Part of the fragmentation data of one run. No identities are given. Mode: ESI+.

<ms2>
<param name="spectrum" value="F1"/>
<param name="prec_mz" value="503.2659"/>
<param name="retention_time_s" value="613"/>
<peaks>
<Peak mz="501.372" intensity="999"/>
<Peak mz="458.286" intensity="337"/>
<Peak mz="501.328" intensity="314"/>
<Peak mz="457.274" intensity="253"/>
<Peak mz="399.237" intensity="196"/>
<Peak mz="437.195" intensity="196"/>
<Peak mz="434.329" intensity="157"/>
<Peak mz="177.122" intensity="151"/>
<Peak mz="177.984" intensity="146"/>
<Peak mz="298.976" intensity="146"/>
<Peak mz="257.279" intensity="140"/>
<Peak mz="487.188" intensity="140"/>
<Peak mz="92.057" intensity="135"/>
<Peak mz="195.096" intensity="135"/>
<Peak mz="496.128" intensity="135"/>
<Peak mz="247.018" intensity="129"/>
<Peak mz="365.981" intensity="129"/>
<Peak mz="459.298" intensity="123"/>
<Peak mz="191.175" intensity="118"/>
<Peak mz="284.974" intensity="118"/>
<Peak mz="350.289" intensity="112"/>
<Peak mz="238.235" intensity="107"/>
<Peak mz="299.974" intensity="101"/>
<Peak mz="458.967" intensity="101"/>
<Peak mz="149.069" intensity="95"/>
<Peak mz="171.064" intensity="95"/>
<Peak mz="337.206" intensity="95"/>
</peaks>
</ms2>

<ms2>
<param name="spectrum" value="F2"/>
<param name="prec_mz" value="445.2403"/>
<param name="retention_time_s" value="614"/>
<peaks>
<Peak mz="445.241" intensity="999"/>
<Peak mz="399.241" intensity="206"/>
<Peak mz="443.332" intensity="198"/>
<Peak mz="443.312" intensity="180"/>
<Peak mz="341.201" intensity="77"/>
<Peak mz="226.937" intensity="43"/>
<Peak mz="443.206" intensity="42"/>
<Peak mz="90.976" intensity="40"/>
<Peak mz="376.937" intensity="40"/>
<Peak mz="426.973" intensity="39"/>
<Peak mz="149.027" intensity="38"/>
<Peak mz="429.350" intensity="38"/>
<Peak mz="326.038" intensity="36"/>
<Peak mz="295.193" intensity="35"/>
<Peak mz="404.960" intensity="35"/>
<Peak mz="118.970" intensity="34"/>
<Peak mz="137.133" intensity="32"/>
<Peak mz="234.176" intensity="32"/>
<Peak mz="322.962" intensity="32"/>
<Peak mz="378.924" intensity="32"/>
<Peak mz="382.038" intensity="32"/>
<Peak mz="278.077" intensity="31"/>
<Peak mz="231.098" intensity="28"/>
<Peak mz="372.226" intensity="28"/>
<Peak mz="311.115" intensity="27"/>
<Peak mz="208.894" intensity="26"/>
<Peak mz="443.264" intensity="26"/>
<Peak mz="387.196" intensity="24"/>
<Peak mz="438.887" intensity="24"/>
<Peak mz="284.909" intensity="23"/>
<Peak mz="323.138" intensity="22"/>
</peaks>
</ms2>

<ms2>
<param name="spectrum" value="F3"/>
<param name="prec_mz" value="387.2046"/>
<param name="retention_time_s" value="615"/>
<peaks>
<Peak mz="387.200" intensity="999"/>
<Peak mz="385.252" intensity="237"/>
<Peak mz="385.299" intensity="148"/>
<Peak mz="341.204" intensity="81"/>
<Peak mz="367.731" intensity="51"/>
<Peak mz="346.981" intensity="44"/>
<Peak mz="184.017" intensity="36"/>
<Peak mz="283.140" intensity="35"/>
<Peak mz="132.031" intensity="33"/>
<Peak mz="184.876" intensity="32"/>
<Peak mz="80.949" intensity="29"/>
<Peak mz="122.061" intensity="29"/>
</peaks>
</ms2>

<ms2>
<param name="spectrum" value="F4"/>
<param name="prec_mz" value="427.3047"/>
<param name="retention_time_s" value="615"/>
<peaks>
<Peak mz="427.302" intensity="999"/>
<Peak mz="90.977" intensity="143"/>
<Peak mz="267.965" intensity="75"/>
<Peak mz="392.918" intensity="48"/>
<Peak mz="340.308" intensity="46"/>
<Peak mz="347.210" intensity="45"/>
<Peak mz="425.466" intensity="45"/>
<Peak mz="299.100" intensity="43"/>
<Peak mz="358.944" intensity="43"/>
<Peak mz="380.311" intensity="41"/>
<Peak mz="424.454" intensity="41"/>
<Peak mz="158.963" intensity="39"/>
<Peak mz="220.953" intensity="39"/>
<Peak mz="425.271" intensity="39"/>
<Peak mz="424.491" intensity="35"/>
<Peak mz="83.084" intensity="33"/>
<Peak mz="226.949" intensity="33"/>
</peaks>
</ms2>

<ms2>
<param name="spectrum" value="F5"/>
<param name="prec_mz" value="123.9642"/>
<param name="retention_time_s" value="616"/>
<peaks>
<Peak mz="123.964" intensity="999"/>
<Peak mz="83.059" intensity="36"/>
<Peak mz="110.940" intensity="23"/>
</peaks>
</ms2>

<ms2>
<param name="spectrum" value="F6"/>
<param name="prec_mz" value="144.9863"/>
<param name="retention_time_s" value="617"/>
<peaks>
<Peak mz="121.966" intensity="999"/>
<Peak mz="131.961" intensity="449"/>
</peaks>
</ms2>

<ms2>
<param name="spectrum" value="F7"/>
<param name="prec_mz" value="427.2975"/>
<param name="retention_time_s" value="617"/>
<peaks>
<Peak mz="90.973" intensity="999"/>
<Peak mz="261.072" intensity="882"/>
<Peak mz="208.846" intensity="627"/>
<Peak mz="425.492" intensity="588"/>
<Peak mz="176.027" intensity="510"/>
<Peak mz="297.092" intensity="490"/>
<Peak mz="140.972" intensity="431"/>
<Peak mz="425.183" intensity="431"/>
<Peak mz="384.965" intensity="412"/>
<Peak mz="191.904" intensity="392"/>
<Peak mz="244.973" intensity="392"/>
<Peak mz="383.034" intensity="392"/>
<Peak mz="358.954" intensity="372"/>
</peaks>
</ms2>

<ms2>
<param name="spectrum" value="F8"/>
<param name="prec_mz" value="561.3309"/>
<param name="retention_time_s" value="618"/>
<peaks>
<Peak mz="559.381" intensity="999"/>
<Peak mz="561.327" intensity="827"/>
<Peak mz="559.519" intensity="396"/>
<Peak mz="515.318" intensity="150"/>
<Peak mz="282.281" intensity="64"/>
<Peak mz="90.977" intensity="48"/>
<Peak mz="559.326" intensity="48"/>
<Peak mz="310.311" intensity="43"/>
<Peak mz="437.196" intensity="43"/>
<Peak mz="123.048" intensity="42"/>
<Peak mz="365.161" intensity="41"/>
<Peak mz="457.277" intensity="41"/>
<Peak mz="557.479" intensity="41"/>
<Peak mz="549.469" intensity="36"/>
<Peak mz="168.076" intensity="35"/>
<Peak mz="459.285" intensity="35"/>
<Peak mz="558.373" intensity="35"/>
<Peak mz="513.978" intensity="34"/>
<Peak mz="158.965" intensity="31"/>
<Peak mz="415.224" intensity="31"/>
<Peak mz="484.298" intensity="31"/>
<Peak mz="296.270" intensity="29"/>
<Peak mz="305.176" intensity="29"/>
<Peak mz="344.774" intensity="29"/>
<Peak mz="360.341" intensity="29"/>
<Peak mz="277.209" intensity="28"/>
<Peak mz="329.203" intensity="28"/>
<Peak mz="509.347" intensity="28"/>
<Peak mz="516.325" intensity="28"/>
<Peak mz="518.977" intensity="28"/>
<Peak mz="476.019" intensity="27"/>
<Peak mz="559.117" intensity="27"/>
<Peak mz="190.924" intensity="25"/>
<Peak mz="402.218" intensity="25"/>
<Peak mz="559.244" intensity="25"/>
<Peak mz="279.228" intensity="24"/>
</peaks>
</ms2>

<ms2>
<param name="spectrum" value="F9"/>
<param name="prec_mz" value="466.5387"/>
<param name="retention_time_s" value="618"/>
<peaks>
<Peak mz="466.540" intensity="999"/>
<Peak mz="178.997" intensity="122"/>
<Peak mz="186.997" intensity="122"/>
<Peak mz="267.140" intensity="119"/>
<Peak mz="204.031" intensity="100"/>
<Peak mz="239.133" intensity="94"/>
<Peak mz="120.089" intensity="87"/>
<Peak mz="214.251" intensity="87"/>
<Peak mz="281.190" intensity="87"/>
<Peak mz="132.989" intensity="84"/>
<Peak mz="230.980" intensity="84"/>
<Peak mz="295.049" intensity="81"/>
<Peak mz="346.179" intensity="75"/>
<Peak mz="90.976" intensity="72"/>
<Peak mz="224.211" intensity="72"/>
<Peak mz="435.210" intensity="72"/>
<Peak mz="92.984" intensity="69"/>
<Peak mz="242.287" intensity="69"/>
<Peak mz="462.726" intensity="69"/>
<Peak mz="354.974" intensity="62"/>
<Peak mz="232.096" intensity="56"/>
<Peak mz="437.232" intensity="53"/>
<Peak mz="444.998" intensity="53"/>
<Peak mz="464.521" intensity="50"/>
</peaks>
</ms2>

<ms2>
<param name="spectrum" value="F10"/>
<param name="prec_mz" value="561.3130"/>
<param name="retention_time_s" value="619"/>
<peaks>
<Peak mz="559.382" intensity="999"/>
<Peak mz="559.513" intensity="350"/>
<Peak mz="515.318" intensity="99"/>
<Peak mz="473.278" intensity="56"/>
<Peak mz="518.957" intensity="50"/>
<Peak mz="327.347" intensity="41"/>
<Peak mz="503.285" intensity="41"/>
<Peak mz="87.045" intensity="40"/>
<Peak mz="186.957" intensity="35"/>
<Peak mz="422.245" intensity="35"/>
<Peak mz="516.343" intensity="35"/>
<Peak mz="90.978" intensity="34"/>
<Peak mz="242.283" intensity="34"/>
<Peak mz="457.279" intensity="34"/>
<Peak mz="158.966" intensity="32"/>
<Peak mz="231.180" intensity="32"/>
<Peak mz="521.035" intensity="31"/>
<Peak mz="81.071" intensity="30"/>
<Peak mz="204.987" intensity="27"/>
<Peak mz="309.284" intensity="27"/>
<Peak mz="559.142" intensity="27"/>
<Peak mz="390.263" intensity="26"/>
<Peak mz="519.394" intensity="26"/>
<Peak mz="520.904" intensity="26"/>
<Peak mz="161.043" intensity="25"/>
<Peak mz="226.888" intensity="25"/>
<Peak mz="310.318" intensity="25"/>
<Peak mz="558.449" intensity="25"/>
<Peak mz="200.969" intensity="24"/>
<Peak mz="348.958" intensity="24"/>
<Peak mz="496.894" intensity="24"/>
<Peak mz="261.141" intensity="22"/>
<Peak mz="282.273" intensity="22"/>
<Peak mz="469.280" intensity="22"/>
<Peak mz="222.993" intensity="21"/>
<Peak mz="496.994" intensity="21"/>
</peaks>
</ms2>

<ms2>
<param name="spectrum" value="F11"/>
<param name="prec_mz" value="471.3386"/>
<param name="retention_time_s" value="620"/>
<peaks>
<Peak mz="471.332" intensity="999"/>
<Peak mz="468.543" intensity="103"/>
<Peak mz="468.413" intensity="87"/>
<Peak mz="364.824" intensity="62"/>
<Peak mz="231.214" intensity="59"/>
<Peak mz="268.964" intensity="54"/>
<Peak mz="432.976" intensity="48"/>
<Peak mz="386.104" intensity="43"/>
<Peak mz="133.081" intensity="40"/>
<Peak mz="402.890" intensity="40"/>
<Peak mz="306.893" intensity="35"/>
<Peak mz="389.727" intensity="35"/>
<Peak mz="469.415" intensity="35"/>
<Peak mz="140.904" intensity="33"/>
<Peak mz="299.989" intensity="33"/>
<Peak mz="386.985" intensity="32"/>
<Peak mz="226.951" intensity="30"/>
<Peak mz="378.809" intensity="30"/>
<Peak mz="262.951" intensity="25"/>
</peaks>
</ms2>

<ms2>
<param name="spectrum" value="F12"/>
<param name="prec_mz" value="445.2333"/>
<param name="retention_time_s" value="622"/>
<peaks>
<Peak mz="399.230" intensity="999"/>
<Peak mz="443.331" intensity="601"/>
<Peak mz="443.304" intensity="550"/>
<Peak mz="341.194" intensity="297"/>
<Peak mz="181.943" intensity="239"/>
<Peak mz="218.919" intensity="217"/>
<Peak mz="342.019" intensity="217"/>
<Peak mz="442.458" intensity="203"/>
<Peak mz="378.291" intensity="195"/>
<Peak mz="207.023" intensity="181"/>
<Peak mz="278.069" intensity="174"/>
<Peak mz="278.913" intensity="174"/>
<Peak mz="390.691" intensity="174"/>
<Peak mz="377.213" intensity="159"/>
<Peak mz="193.005" intensity="152"/>
<Peak mz="400.168" intensity="145"/>
<Peak mz="443.252" intensity="145"/>
<Peak mz="366.106" intensity="138"/>
<Peak mz="398.960" intensity="138"/>
<Peak mz="279.042" intensity="130"/>
<Peak mz="193.082" intensity="123"/>
<Peak mz="339.385" intensity="116"/>
<Peak mz="374.194" intensity="116"/>
<Peak mz="400.139" intensity="116"/>
</peaks>
</ms2>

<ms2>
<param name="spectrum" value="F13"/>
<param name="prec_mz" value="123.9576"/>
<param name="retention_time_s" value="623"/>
<peaks>
<Peak mz="82.937" intensity="999"/>
<Peak mz="83.058" intensity="863"/>
</peaks>
</ms2>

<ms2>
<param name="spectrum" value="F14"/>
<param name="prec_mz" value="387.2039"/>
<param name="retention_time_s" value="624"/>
<peaks>
<Peak mz="387.201" intensity="999"/>
<Peak mz="385.256" intensity="249"/>
<Peak mz="385.284" intensity="137"/>
<Peak mz="341.194" intensity="130"/>
<Peak mz="80.948" intensity="72"/>
<Peak mz="227.894" intensity="69"/>
<Peak mz="192.924" intensity="48"/>
<Peak mz="218.924" intensity="42"/>
<Peak mz="318.986" intensity="40"/>
<Peak mz="385.178" intensity="38"/>
<Peak mz="143.085" intensity="36"/>
<Peak mz="142.936" intensity="35"/>
<Peak mz="321.238" intensity="35"/>
<Peak mz="228.203" intensity="32"/>
<Peak mz="322.164" intensity="32"/>
<Peak mz="329.168" intensity="30"/>
<Peak mz="261.147" intensity="27"/>
<Peak mz="101.030" intensity="25"/>
<Peak mz="341.147" intensity="25"/>
<Peak mz="283.150" intensity="23"/>
</peaks>
</ms2>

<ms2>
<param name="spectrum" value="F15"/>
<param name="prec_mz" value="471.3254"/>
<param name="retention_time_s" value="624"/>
<peaks>
<Peak mz="471.330" intensity="999"/>
<Peak mz="468.419" intensity="61"/>
<Peak mz="81.065" intensity="46"/>
<Peak mz="226.950" intensity="41"/>
<Peak mz="468.322" intensity="41"/>
<Peak mz="401.005" intensity="40"/>
<Peak mz="424.361" intensity="40"/>
<Peak mz="348.214" intensity="38"/>
<Peak mz="135.008" intensity="34"/>
<Peak mz="362.214" intensity="34"/>
<Peak mz="469.429" intensity="34"/>
<Peak mz="409.403" intensity="31"/>
<Peak mz="423.771" intensity="31"/>
<Peak mz="427.275" intensity="31"/>
<Peak mz="80.952" intensity="30"/>
<Peak mz="282.974" intensity="30"/>
<Peak mz="469.380" intensity="30"/>
<Peak mz="200.952" intensity="28"/>
<Peak mz="334.202" intensity="28"/>
<Peak mz="305.144" intensity="27"/>
<Peak mz="265.136" intensity="25"/>
<Peak mz="432.880" intensity="24"/>
<Peak mz="469.182" intensity="24"/>
</peaks>
</ms2>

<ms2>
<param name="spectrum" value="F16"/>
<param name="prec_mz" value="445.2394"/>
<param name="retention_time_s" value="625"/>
<peaks>
<Peak mz="445.242" intensity="999"/>
<Peak mz="443.332" intensity="339"/>
<Peak mz="443.293" intensity="153"/>
<Peak mz="399.233" intensity="134"/>
<Peak mz="443.218" intensity="62"/>
<Peak mz="443.249" intensity="48"/>
<Peak mz="389.218" intensity="47"/>
<Peak mz="301.196" intensity="42"/>
<Peak mz="417.262" intensity="37"/>
<Peak mz="310.663" intensity="36"/>
<Peak mz="140.964" intensity="33"/>
<Peak mz="146.121" intensity="32"/>
<Peak mz="161.137" intensity="32"/>
<Peak mz="229.043" intensity="32"/>
<Peak mz="238.957" intensity="32"/>
<Peak mz="307.054" intensity="31"/>
<Peak mz="309.028" intensity="31"/>
<Peak mz="175.036" intensity="29"/>
<Peak mz="213.159" intensity="29"/>
<Peak mz="336.977" intensity="28"/>
<Peak mz="309.126" intensity="27"/>
<Peak mz="90.975" intensity="24"/>
<Peak mz="353.223" intensity="23"/>
<Peak mz="258.078" intensity="22"/>
<Peak mz="399.158" intensity="22"/>
<Peak mz="443.048" intensity="20"/>
</peaks>
</ms2>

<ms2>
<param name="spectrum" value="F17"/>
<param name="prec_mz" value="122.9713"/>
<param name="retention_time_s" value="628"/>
<peaks>
<Peak mz="105.955" intensity="999"/>
<Peak mz="98.950" intensity="717"/>
<Peak mz="83.060" intensity="630"/>
<Peak mz="80.940" intensity="586"/>
<Peak mz="103.953" intensity="478"/>
<Peak mz="92.930" intensity="434"/>
<Peak mz="104.083" intensity="391"/>
</peaks>
</ms2>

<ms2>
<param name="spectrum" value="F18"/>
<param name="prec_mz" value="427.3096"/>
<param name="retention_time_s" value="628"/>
<peaks>
<Peak mz="427.306" intensity="999"/>
<Peak mz="80.949" intensity="43"/>
<Peak mz="217.111" intensity="40"/>
<Peak mz="208.960" intensity="39"/>
<Peak mz="404.998" intensity="39"/>
<Peak mz="220.093" intensity="35"/>
<Peak mz="310.975" intensity="33"/>
<Peak mz="126.048" intensity="32"/>
<Peak mz="408.980" intensity="29"/>
<Peak mz="373.069" intensity="27"/>
<Peak mz="290.960" intensity="25"/>
<Peak mz="306.041" intensity="24"/>
<Peak mz="358.211" intensity="24"/>
<Peak mz="425.104" intensity="23"/>
<Peak mz="226.943" intensity="21"/>
<Peak mz="372.267" intensity="21"/>
<Peak mz="387.223" intensity="21"/>
</peaks>
</ms2>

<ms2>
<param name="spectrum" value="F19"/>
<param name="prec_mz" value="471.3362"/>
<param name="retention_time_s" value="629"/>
<peaks>
<Peak mz="471.331" intensity="999"/>
<Peak mz="468.415" intensity="115"/>
<Peak mz="336.992" intensity="84"/>
<Peak mz="469.394" intensity="62"/>
<Peak mz="171.146" intensity="57"/>
<Peak mz="260.066" intensity="54"/>
<Peak mz="469.542" intensity="49"/>
<Peak mz="411.009" intensity="42"/>
<Peak mz="469.302" intensity="42"/>
<Peak mz="429.846" intensity="40"/>
<Peak mz="469.356" intensity="40"/>
<Peak mz="275.108" intensity="38"/>
<Peak mz="429.141" intensity="38"/>
<Peak mz="198.018" intensity="35"/>
<Peak mz="429.084" intensity="35"/>
<Peak mz="334.963" intensity="33"/>
<Peak mz="468.364" intensity="32"/>
<Peak mz="468.533" intensity="32"/>
<Peak mz="423.331" intensity="27"/>
</peaks>
</ms2>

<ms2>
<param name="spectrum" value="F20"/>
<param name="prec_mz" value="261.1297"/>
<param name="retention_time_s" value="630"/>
<peaks>
<Peak mz="261.130" intensity="999"/>
<Peak mz="90.979" intensity="171"/>
<Peak mz="203.085" intensity="91"/>
<Peak mz="244.173" intensity="79"/>
<Peak mz="237.075" intensity="61"/>
</peaks>
</ms2>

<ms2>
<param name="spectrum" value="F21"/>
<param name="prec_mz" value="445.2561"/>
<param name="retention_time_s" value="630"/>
<peaks>
<Peak mz="443.334" intensity="999"/>
<Peak mz="399.238" intensity="983"/>
<Peak mz="443.301" intensity="733"/>
<Peak mz="400.237" intensity="338"/>
<Peak mz="401.240" intensity="282"/>
<Peak mz="225.140" intensity="250"/>
<Peak mz="342.207" intensity="234"/>
<Peak mz="442.448" intensity="226"/>
<Peak mz="311.103" intensity="218"/>
<Peak mz="158.965" intensity="209"/>
<Peak mz="85.063" intensity="185"/>
<Peak mz="309.125" intensity="177"/>
<Peak mz="378.959" intensity="177"/>
<Peak mz="236.960" intensity="169"/>
<Peak mz="149.097" intensity="153"/>
<Peak mz="275.062" intensity="145"/>
<Peak mz="404.957" intensity="129"/>
</peaks>
</ms2>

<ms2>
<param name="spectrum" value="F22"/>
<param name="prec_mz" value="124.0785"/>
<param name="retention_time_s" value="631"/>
<peaks>
<Peak mz="100.957" intensity="999"/>
<Peak mz="82.938" intensity="960"/>
<Peak mz="83.060" intensity="922"/>
<Peak mz="105.953" intensity="922"/>
<Peak mz="107.060" intensity="845"/>
<Peak mz="121.966" intensity="653"/>
</peaks>
</ms2>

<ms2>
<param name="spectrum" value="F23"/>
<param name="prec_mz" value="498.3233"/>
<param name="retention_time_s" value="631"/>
<peaks>
<Peak mz="495.570" intensity="999"/>
<Peak mz="87.043" intensity="255"/>
<Peak mz="496.568" intensity="240"/>
<Peak mz="226.948" intensity="127"/>
<Peak mz="494.557" intensity="98"/>
<Peak mz="496.343" intensity="90"/>
<Peak mz="90.976" intensity="83"/>
<Peak mz="495.486" intensity="58"/>
<Peak mz="495.246" intensity="55"/>
<Peak mz="135.004" intensity="53"/>
<Peak mz="495.727" intensity="53"/>
<Peak mz="438.202" intensity="52"/>
<Peak mz="190.968" intensity="47"/>
<Peak mz="137.061" intensity="45"/>
<Peak mz="218.930" intensity="45"/>
<Peak mz="457.275" intensity="45"/>
<Peak mz="132.984" intensity="42"/>
<Peak mz="145.081" intensity="38"/>
<Peak mz="358.961" intensity="37"/>
<Peak mz="360.660" intensity="37"/>
<Peak mz="495.786" intensity="37"/>
<Peak mz="301.144" intensity="35"/>
<Peak mz="454.016" intensity="35"/>
<Peak mz="239.106" intensity="33"/>
<Peak mz="314.896" intensity="33"/>
<Peak mz="437.185" intensity="33"/>
<Peak mz="454.356" intensity="33"/>
<Peak mz="459.814" intensity="33"/>
<Peak mz="493.358" intensity="33"/>
<Peak mz="220.109" intensity="32"/>
<Peak mz="357.255" intensity="32"/>
<Peak mz="370.957" intensity="30"/>
<Peak mz="377.187" intensity="28"/>
<Peak mz="496.213" intensity="27"/>
</peaks>
</ms2>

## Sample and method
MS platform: maXis
Study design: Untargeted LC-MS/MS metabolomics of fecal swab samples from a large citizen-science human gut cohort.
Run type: blank
Dataset: AmericanGut3K dataset
Repository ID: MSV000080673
